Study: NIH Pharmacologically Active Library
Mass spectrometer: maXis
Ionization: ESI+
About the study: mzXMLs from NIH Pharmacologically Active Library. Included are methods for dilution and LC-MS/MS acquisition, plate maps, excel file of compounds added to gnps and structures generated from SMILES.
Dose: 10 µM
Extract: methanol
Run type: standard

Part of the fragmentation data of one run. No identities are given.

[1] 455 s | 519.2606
147.0688 56
251.0452 38
251.1415 40
267.1735 35
307.1081 47
363.1696 52
363.1961 38
386.8274 37
457.6820 32
479.2670 654
480.2723 213
481.2795 63
503.2311 36
519.2612 999

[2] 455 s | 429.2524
121.0989 203
134.0569 198
146.1032 252
150.0411 216
172.1182 239
226.9539 234
288.2206 180
293.1301 999
303.1860 189
312.3020 198
374.1252 171
395.1943 194
427.2932 171
427.3425 216

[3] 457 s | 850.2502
149.0477 324
223.0622 488
225.0424 408
266.9995 557
281.0524 701
285.0101 568
299.0630 503
300.0782 400
341.0236 621
355.0683 999
429.0870 416
519.2624 404
543.9548 324
807.9955 961

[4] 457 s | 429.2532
108.0903 250
123.1177 256
126.1708 256
149.0433 999
150.0446 263
151.0434 283
163.1486 243
167.0588 670
168.0584 276
181.0193 315
216.1768 289
218.0948 335
311.2966 302
330.3055 283

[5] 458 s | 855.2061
223.0658 80
281.0506 59
282.0543 52
285.0078 87
286.0105 70
299.0643 52
355.0639 81
357.0652 59
358.0624 65
377.1918 48
519.2557 100
520.2684 53
853.5880 54
855.2012 999

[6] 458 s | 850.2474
225.0417 371
267.0009 484
267.9986 275
268.9774 331
281.0521 793
282.0561 478
285.0079 328
299.0622 331
355.0717 999
356.0715 468
371.1077 428
519.2598 287
675.9589 293
808.0004 774

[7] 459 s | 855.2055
149.0505 52
225.0630 51
266.9978 70
272.0560 51
287.0022 58
299.0627 91
319.2090 59
356.0700 136
357.0625 57
358.0702 57
359.0301 65
506.0981 57
853.5870 51
855.2074 999

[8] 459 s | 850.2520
223.0647 511
225.0405 281
267.0001 274
281.0515 334
299.0601 314
341.0153 391
355.0703 999
357.0631 513
359.0280 483
372.1005 281
429.0821 244
519.2581 277
807.9919 790
809.0010 289

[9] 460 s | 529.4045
230.1525 144
270.2927 165
276.1203 180
279.1531 158
281.0485 162
307.1183 165
330.8198 198
349.4167 151
421.2285 169
443.3365 162
449.2313 147
470.3336 155
527.5176 183
529.4048 999

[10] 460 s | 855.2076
149.0436 59
268.0029 70
281.0530 66
285.0089 59
286.0102 73
287.0024 80
300.0669 75
301.0598 95
355.0742 88
356.0717 60
357.0797 93
373.0865 63
519.2593 91
855.2064 999

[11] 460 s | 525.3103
163.1488 202
171.1274 220
180.0862 184
229.1530 378
270.2873 202
275.1163 984
293.1294 176
420.3914 173
446.3167 187
469.2550 217
481.2719 239
503.3217 206
523.2235 173
525.3088 999

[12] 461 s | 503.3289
133.0931 510
150.1460 541
163.0294 479
195.0089 635
211.1123 531
235.0550 812
251.1298 468
291.1092 999
348.1305 552
391.2240 479
406.2541 801
447.2675 468
501.1135 479
501.3503 780

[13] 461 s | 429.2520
121.9743 266
149.0512 512
175.0209 266
197.1270 271
203.1523 286
206.1876 271
237.0698 256
250.1026 261
293.1293 999
294.1299 321
311.1143 261
311.1542 281
379.2744 281
427.3000 437

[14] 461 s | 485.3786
145.0897 162
145.9637 153
184.1877 118
184.8867 181
242.1531 188
247.2246 118
265.9582 159
287.1639 118
297.2134 121
419.2129 146
432.3090 156
465.2925 185
482.2784 137
485.3747 999

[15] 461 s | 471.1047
116.0523 363
121.0200 216
126.8447 181
137.0172 235
172.1139 528
175.0178 197
216.1770 197
251.0465 999
293.1262 409
294.1333 343
307.1112 594
315.1858 181
363.1662 355
398.9739 189

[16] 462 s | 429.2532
96.0899 386
129.9864 421
133.0535 579
135.0430 526
149.0441 648
151.0447 377
157.9288 508
185.8932 421
190.9308 377
266.1528 386
293.1279 999
313.1782 473
318.2245 447
353.2439 386

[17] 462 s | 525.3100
159.0262 535
165.0609 394
174.1214 385
181.1238 491
229.1694 350
236.9624 429
275.1272 350
284.2605 377
293.1304 377
481.3038 350
515.7791 359
522.5883 999
522.6224 421
523.2869 359

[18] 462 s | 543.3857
117.0958 171
134.0661 265
135.0010 188
263.0028 208
284.1531 175
284.8245 171
324.8518 184
331.2141 163
377.9729 163
473.8055 188
499.3548 179
541.2946 241
541.3326 192
543.3865 999

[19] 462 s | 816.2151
221.0862 479
225.0435 502
251.0445 426
266.9956 544
281.0529 999
285.0150 467
299.0623 934
300.0679 757
326.9609 438
355.0686 810
357.0634 467
358.0715 367
359.0332 591
814.4976 431

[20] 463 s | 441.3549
151.0520 217
155.1448 172
155.9764 180
247.2245 188
271.2619 217
290.9299 221
291.1098 164
301.1549 172
318.1535 188
322.2492 164
343.2051 160
438.2549 233
439.2805 184
441.3538 999

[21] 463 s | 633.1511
214.1594 357
225.0777 328
226.9537 342
254.8778 350
261.2209 471
291.1811 342
300.0713 342
310.3193 357
341.2940 328
446.1649 392
461.2781 421
631.4354 464
631.4841 378
633.1465 999

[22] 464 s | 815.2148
149.0436 932
221.0846 999
222.0795 330
226.0361 479
239.0939 530
267.0038 669
267.9941 520
281.0505 572
282.0482 402
299.0574 700
300.0589 330
355.0707 839
360.0402 433
400.9860 422

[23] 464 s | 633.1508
123.0383 143
223.0694 289
238.8842 143
250.1560 135
284.0418 130
299.2066 167
356.0659 219
357.0798 130
374.3791 127
410.0173 135
578.7248 135
631.3940 197
631.4086 221
633.1514 999

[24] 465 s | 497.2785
98.9891 265
121.0111 409
122.0138 270
137.0116 270
155.0209 287
171.0075 265
280.1347 287
301.3380 276
334.8134 309
337.1702 320
441.2110 601
442.2000 458
457.2561 320
497.2769 999

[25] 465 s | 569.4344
129.0714 364
144.0835 310
156.0535 280
157.1035 856
170.0744 290
219.1728 468
236.1169 344
250.1402 285
251.1416 477
307.2090 413
363.2656 999
364.2682 394
364.3423 290
567.3243 290

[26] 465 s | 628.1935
207.0303 593
223.0644 410
225.0435 947
227.0450 371
267.0004 741
281.0549 576
285.0117 999
299.0627 859
300.0638 436
326.9969 375
355.0720 589
359.0226 441
373.0847 362
520.2817 397

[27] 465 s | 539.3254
193.1704 333
197.9996 369
256.0963 326
269.0276 355
282.2775 695
329.9584 384
437.2222 384
452.1971 362
474.3212 355
479.3976 340
497.2833 999
498.2746 637
516.3261 326
539.3232 811

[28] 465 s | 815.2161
147.0664 597
149.0446 652
167.0528 541
221.0844 548
267.0020 999
281.0482 819
282.0584 541
285.0092 534
286.0047 562
299.0619 687
326.9620 728
355.0718 742
356.0608 700
359.0306 603

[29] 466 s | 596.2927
111.1179 33
137.1370 37
165.1071 34
213.1501 29
268.0070 61
413.3006 31
441.2310 49
442.2213 48
467.2652 37
481.0902 31
497.2777 134
498.2786 41
559.3928 30
596.2917 999

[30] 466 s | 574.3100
116.0169 999
147.1192 402
203.1069 422
242.9817 616
259.1685 776
305.0798 393
361.1411 597
389.1284 378
431.1440 524
445.1929 587
447.1893 378
543.2708 369
544.2725 388
544.2839 456

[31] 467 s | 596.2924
121.0988 58
124.0825 59
184.8830 67
203.1579 58
236.7602 55
311.2896 75
331.1707 52
384.3337 60
441.2110 56
497.2707 92
556.5856 54
594.0750 70
594.3636 82
596.2923 999

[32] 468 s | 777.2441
98.9852 335
267.0302 408
281.0426 402
285.0126 347
299.0724 335
355.0690 366
387.2382 347
485.2810 335
501.1799 481
537.3458 347
693.9891 652
774.9791 530
775.5665 445
777.2356 999

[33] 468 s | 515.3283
175.0128 210
175.9963 202
179.0231 263
197.0339 570
253.1057 219
291.0758 999
292.0851 219
308.7140 289
318.7893 210
347.1354 557
387.0228 215
396.2115 228
403.1956 438
404.2078 430

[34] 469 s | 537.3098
142.9828 119
164.9459 151
198.7734 148
251.8303 136
255.2307 125
282.2808 249
283.0470 125
284.9958 116
287.0288 122
331.1018 130
363.9131 122
508.2581 139
529.6161 162
537.3090 999

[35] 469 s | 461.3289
118.9358 245
144.9985 231
185.2154 221
191.0023 231
193.0148 631
207.0351 377
208.0330 283
209.0112 655
211.0235 740
224.0726 221
225.0432 999
226.0462 599
227.0237 749
229.0087 221

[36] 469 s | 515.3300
143.0804 505
175.0365 450
178.8728 615
184.8932 472
188.9203 494
201.1120 472
291.0826 494
293.1713 472
307.7915 472
343.1387 461
399.8846 450
403.2076 999
513.3816 527
515.3337 461

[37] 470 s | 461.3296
113.0332 256
181.9767 251
190.9973 429
193.0154 879
194.0166 455
207.0304 570
207.1719 235
209.0115 601
211.0276 596
212.0265 450
225.0405 999
226.0474 408
229.0221 298
283.0271 251

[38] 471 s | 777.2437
151.0447 298
167.0538 330
175.0919 276
267.0024 271
286.0486 319
286.9997 446
299.0519 287
301.1447 303
302.1437 303
357.0811 260
421.1263 271
521.4404 298
775.0017 319
777.2434 999

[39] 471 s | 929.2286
219.1249 582
223.0668 518
259.1600 544
299.0863 556
355.0659 999
374.0328 518
417.0478 582
431.1138 544
447.1159 569
465.1512 632
475.3209 518
915.2787 582
915.4714 632
927.0579 582

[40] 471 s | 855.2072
149.0463 55
225.0372 52
268.0001 53
281.0509 60
282.0525 57
285.0085 71
299.0583 81
341.0134 57
355.0695 87
356.0675 54
357.0687 78
358.0612 58
359.0307 62
855.2048 999

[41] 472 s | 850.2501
149.0443 174
223.0642 456
266.9993 355
281.0504 307
285.0088 269
299.0640 369
341.0137 311
342.0215 314
355.0692 999
356.0704 449
357.0670 228
359.0278 499
371.0999 404
429.0869 410

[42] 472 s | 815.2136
147.0671 349
149.0468 574
207.0354 321
221.0846 999
225.0404 457
281.0526 521
286.0151 297
299.0628 666
300.0627 289
355.0688 770
356.0703 554
357.0723 561
359.0033 297
415.0358 353

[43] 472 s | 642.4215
144.0821 205
145.0992 170
151.1474 166
166.0981 181
223.1351 174
283.2694 227
311.2907 315
335.1449 195
522.2493 174
563.3110 177
574.3616 166
626.9817 205
639.3617 202
642.4212 999

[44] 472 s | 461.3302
184.1092 182
190.9997 236
193.0177 698
207.0284 450
209.0119 676
211.0284 814
211.9545 196
212.0207 189
213.0076 189
225.0421 999
227.0168 298
265.0175 185
267.0334 193
341.1838 211

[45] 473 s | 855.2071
223.0626 34
226.0440 33
281.0482 38
282.0517 47
285.0130 30
286.0071 33
299.0643 55
300.0633 29
343.0128 44
355.0681 60
356.0705 51
359.0335 31
371.1099 29
855.2043 999

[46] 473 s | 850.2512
223.0638 214
225.0446 217
267.0013 335
281.0511 200
285.0096 255
299.0620 317
341.0161 182
355.0690 999
356.0698 319
357.0636 180
359.0298 174
371.1011 382
429.0919 146
807.9926 227

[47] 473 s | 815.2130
147.0662 470
149.0440 375
221.0839 414
239.0966 341
267.0013 557
281.0503 318
299.0612 907
300.0599 338
301.0603 387
326.9597 295
341.0185 331
355.0688 999
356.0703 309
359.0258 516

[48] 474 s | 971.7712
497.3817 689
498.3853 346
499.3799 135
858.4442 123
869.5151 192
870.5133 123
881.4909 109
896.5137 132
897.5059 999
898.5158 459
899.5093 135
915.5237 185
953.5755 141
954.5665 126

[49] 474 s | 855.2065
223.0671 47
225.0461 57
239.0998 41
267.9964 42
281.0482 45
282.0495 42
285.0089 84
286.0132 47
299.0558 42
300.0600 41
355.0663 114
356.0699 47
357.0674 44
855.2030 999

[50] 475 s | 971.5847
176.9272 200
369.2145 277
734.4025 200
858.4345 311
859.4459 274
869.5276 224
870.5138 294
895.5077 261
896.5153 311
897.5092 999
898.5165 461
899.5192 361
900.5180 204
971.5777 481

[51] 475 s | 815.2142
147.0655 333
149.0434 803
207.0333 560
221.0831 478
225.0472 450
226.0420 435
239.0935 568
266.9962 670
281.0522 999
285.0099 627
299.0595 540
355.0681 878
356.0733 623
359.0334 411

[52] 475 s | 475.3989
121.0133 999
122.0143 644
122.9907 230
137.0101 882
138.0068 301
153.9993 289
155.0136 343
171.0138 652
205.1075 393
224.1026 234
231.0713 222
301.1690 209
318.2674 205
328.1835 213

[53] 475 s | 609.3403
119.0836 140
174.1321 134
182.0171 178
232.1071 131
282.2755 129
283.2650 251
293.2397 129
311.3040 129
327.2348 140
559.3882 146
576.9073 166
607.4022 149
607.4761 213
609.3358 999

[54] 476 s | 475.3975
118.9992 147
121.0144 999
123.0099 150
137.0079 710
153.0034 539
154.0017 180
155.0191 298
210.1591 203
311.3109 177
363.1696 189
417.4137 150
430.3043 150
437.2891 298
473.3442 233

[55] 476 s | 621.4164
135.0034 132
163.1539 123
194.0984 145
203.0588 148
216.1155 135
309.0675 135
311.3028 121
452.3582 154
560.0803 137
574.3621 129
618.3842 148
619.3683 302
619.4286 145
621.4119 999

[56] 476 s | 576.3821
133.0909 180
149.0262 180
184.8934 160
187.1955 177
221.1419 164
224.8540 137
249.0839 140
301.2139 150
506.3219 137
573.3255 150
574.2981 134
574.4118 177
574.5313 134
576.3882 999

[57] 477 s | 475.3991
120.9785 199
121.0139 781
137.0099 999
138.9873 203
153.0027 446
154.0083 195
155.0165 295
171.0162 365
205.1090 332
279.8086 214
391.3013 192
392.3095 217
435.2649 439
473.3375 523

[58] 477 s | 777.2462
174.2187 153
197.9802 150
237.1465 150
293.1477 217
345.0071 147
359.3075 192
425.3438 153
429.9370 168
539.3668 147
601.4525 147
688.7599 150
693.9916 189
735.9999 153
777.2440 999

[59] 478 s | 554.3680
115.9658 108
133.0886 98
160.0067 96
219.1044 116
227.0140 116
251.0510 100
274.1544 96
296.9219 114
299.3452 114
332.1641 104
381.8604 106
551.3239 570
552.3309 496
554.3699 999

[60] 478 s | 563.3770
158.9586 147
293.1716 183
318.9922 150
323.2470 140
329.2469 157
355.0870 147
356.0815 157
363.1747 147
496.3177 212
540.4767 173
560.3224 271
560.3646 150
561.3960 206
563.3752 999

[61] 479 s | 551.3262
95.0129 115
109.0611 86
117.9620 122
168.9423 84
223.1472 84
233.9545 84
298.3456 82
359.2019 90
443.1941 86
449.0036 82
453.9388 86
518.1735 115
548.3715 86
551.3237 999

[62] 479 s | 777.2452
97.0680 130
144.0799 125
147.0044 139
148.0754 125
162.9608 116
172.0034 116
297.0900 135
297.9380 118
344.0061 135
385.3141 120
452.2907 118
694.0010 213
764.9508 137
777.2404 999

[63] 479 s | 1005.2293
226.9510 143
244.8428 172
299.0452 178
355.0601 162
357.0639 229
361.2607 146
397.7268 172
427.8679 213
541.1295 146
637.4766 156
647.5463 175
792.9965 146
1003.2319 302
1005.2172 999

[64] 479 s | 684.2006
147.0622 801
149.0466 837
207.0348 837
221.0834 918
266.9980 999
281.0513 882
299.0588 648
324.9980 801
341.0177 657
355.0566 864
357.0739 792
359.0270 909
361.2077 693
402.9730 747

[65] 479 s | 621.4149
109.0985 106
132.9853 109
199.1779 126
220.1722 124
268.0006 119
309.3389 172
340.3502 131
401.2314 106
418.0240 116
442.7082 109
447.7772 114
545.2626 116
619.3875 144
621.4204 999

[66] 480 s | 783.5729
301.1410 78
302.1428 24
393.2975 999
394.3016 277
395.3035 50
413.2661 574
414.2680 159
415.2720 27

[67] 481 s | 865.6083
293.0114 23
301.1439 24
393.2961 379
394.3022 143
409.4980 24
414.2886 24
493.2939 36
495.2991 999
495.3702 26
496.3033 513
497.2996 53
498.3097 34
824.9388 24
862.2454 39

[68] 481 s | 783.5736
171.0020 30
189.0143 59
301.1399 74
302.1364 33
389.2777 28
393.2972 999
394.2981 233
395.2993 47
413.2649 590
414.2695 166
415.2734 45
432.2846 27
780.2406 41
781.0412 26

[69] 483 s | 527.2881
154.9912 134
170.9998 140
179.1845 181
184.1282 134
184.8929 140
252.1969 170
286.2270 146
305.0845 146
305.1401 158
336.2974 155
500.7792 143
505.3549 140
525.3821 241
527.2853 999

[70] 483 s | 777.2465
120.9893 100
133.0908 98
147.0815 124
236.1452 118
244.9329 104
281.0497 100
361.0183 100
390.2089 100
496.3264 102
542.2455 100
570.5714 128
583.8643 109
775.5315 115
777.2477 999

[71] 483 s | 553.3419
95.0645 277
163.1513 261
188.8301 255
227.1968 261
250.0428 310
288.9644 261
298.3474 608
377.0334 271
550.3388 386
550.6261 999
550.8114 299
551.3243 890
551.6310 733
553.3425 923

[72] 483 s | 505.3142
121.0644 561
149.0991 999
180.1769 409
189.1338 428
207.0372 476
208.1269 438
245.1012 409
281.0583 476
282.2508 428
319.1840 428
384.1973 485
393.1987 438
443.3740 447
483.3125 599

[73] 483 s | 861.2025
129.9978 38
133.0816 36
184.8933 35
287.0256 37
668.3642 37
817.9678 37
856.2360 54
857.0107 37
857.2082 665
857.8674 52
858.2043 999
859.1993 773
859.3593 39
861.1920 152

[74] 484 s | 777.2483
161.1289 262
173.1328 257
188.8602 262
219.1573 267
316.2608 257
319.2178 252
319.3014 287
320.1270 262
339.0441 247
372.1068 257
444.2587 272
456.3034 262
773.4927 257
777.2454 999

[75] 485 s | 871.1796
167.1233 109
301.1405 224
323.2290 128
347.1730 135
396.4365 120
411.3134 172
412.3125 115
413.2641 999
414.2724 278
415.2771 117
415.3130 165
416.2799 106
481.2830 471
482.2902 106

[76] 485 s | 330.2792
148.1261 320
168.1411 395
230.1524 544
240.0701 470
240.2689 470
247.9887 388
283.2715 403
300.2320 313
301.1723 328
308.7421 365
313.9749 418
314.2541 485
315.2535 515
330.2793 999

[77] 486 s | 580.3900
107.0734 76
121.0200 35
122.0970 999
122.1243 38
123.0955 205
124.0874 469
160.1225 35
235.0535 43
291.1196 42
307.1599 38
347.1769 85
348.1797 43
459.3142 38
465.2195 47

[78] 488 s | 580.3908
122.0970 999
123.0938 371
124.0863 825
251.0478 215
259.0564 236
275.0449 274
315.1204 183
353.0995 360
409.1505 189
410.1541 171
442.2015 171
465.2154 368
466.2254 218
578.6448 239

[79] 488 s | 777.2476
205.1259 62
207.0352 69
227.0440 66
267.0369 84
269.9819 62
290.0109 78
293.1391 99
341.0230 77
343.0151 86
371.1976 77
481.2824 95
600.3450 82
693.9759 124
777.2447 999

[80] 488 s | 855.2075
223.0660 45
267.0002 26
281.0506 40
283.0489 24
285.0101 27
299.0618 31
341.0168 26
355.0689 73
356.0709 37
357.0650 39
358.0688 27
359.0339 24
360.0311 28
855.2057 999

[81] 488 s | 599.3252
179.0018 21
180.9847 22
184.8880 21
194.9942 19
197.0177 29
206.0162 20
251.1613 19
329.9767 21
522.8411 20
561.4564 20
579.0316 21
596.3550 23
597.3083 28
599.3240 999

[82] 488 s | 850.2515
207.0333 125
223.0653 240
266.9999 228
281.0502 279
285.0112 264
299.0608 314
300.0622 122
341.0192 281
355.0700 999
356.0708 363
357.0674 171
359.0269 296
371.1007 205
429.0875 183

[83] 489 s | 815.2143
147.0659 437
149.0465 499
221.0841 502
225.0416 430
239.0950 644
266.9997 363
281.0521 786
282.0537 320
285.0091 445
299.0613 490
355.0711 999
356.0674 427
357.0697 315
359.0320 308

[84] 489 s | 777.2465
106.0700 78
118.0952 68
143.1234 88
163.1132 59
228.0316 64
267.0045 90
268.9984 57
287.0088 57
293.1384 67
357.0705 94
572.6890 68
693.9893 75
706.1364 63
777.2415 999

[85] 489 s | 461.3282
193.0168 999
194.0184 206
207.0319 666
208.0340 268
209.0133 539
210.9986 177
211.0274 743
212.0299 177
219.1751 396
225.0435 725
226.0385 245
227.0258 603
352.2238 230
408.2869 258

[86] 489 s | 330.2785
192.9853 35
195.9690 35
202.1239 40
216.1473 38
230.1555 61
245.1743 35
258.1838 48
287.2124 37
300.2350 137
301.2338 55
305.1924 46
314.2491 479
315.2544 261
330.2778 999

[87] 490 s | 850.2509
223.0633 263
225.0436 180
267.0000 267
281.0511 345
285.0101 236
299.0619 386
300.0608 152
341.0182 243
355.0700 999
356.0708 305
357.0686 202
359.0277 263
371.1009 160
429.0879 225

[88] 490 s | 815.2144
147.0652 322
149.0460 579
221.0848 956
225.0439 350
239.0942 514
266.9995 424
281.0512 629
285.0099 434
299.0622 844
341.0204 360
355.0694 999
356.0728 435
359.0246 356
418.9970 293

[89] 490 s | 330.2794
129.9977 53
177.0197 54
230.1543 160
236.2215 53
240.2636 114
244.1717 60
245.1793 57
286.2168 57
298.2116 90
300.2321 137
314.2501 620
315.2549 281
316.2573 87
330.2802 999

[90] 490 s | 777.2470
175.1340 64
184.8905 63
223.0626 63
224.7941 64
284.9958 71
294.1468 102
301.0927 63
439.3264 81
441.3018 71
443.3026 69
618.4887 73
693.9938 74
731.6429 68
777.2433 999

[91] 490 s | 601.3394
164.9905 13
194.9913 19
237.8578 12
259.1438 13
309.1245 19
447.3261 14
468.2765 12
495.3069 13
557.5721 12
598.3906 19
599.0528 12
599.3264 77
599.3962 15
601.3405 999
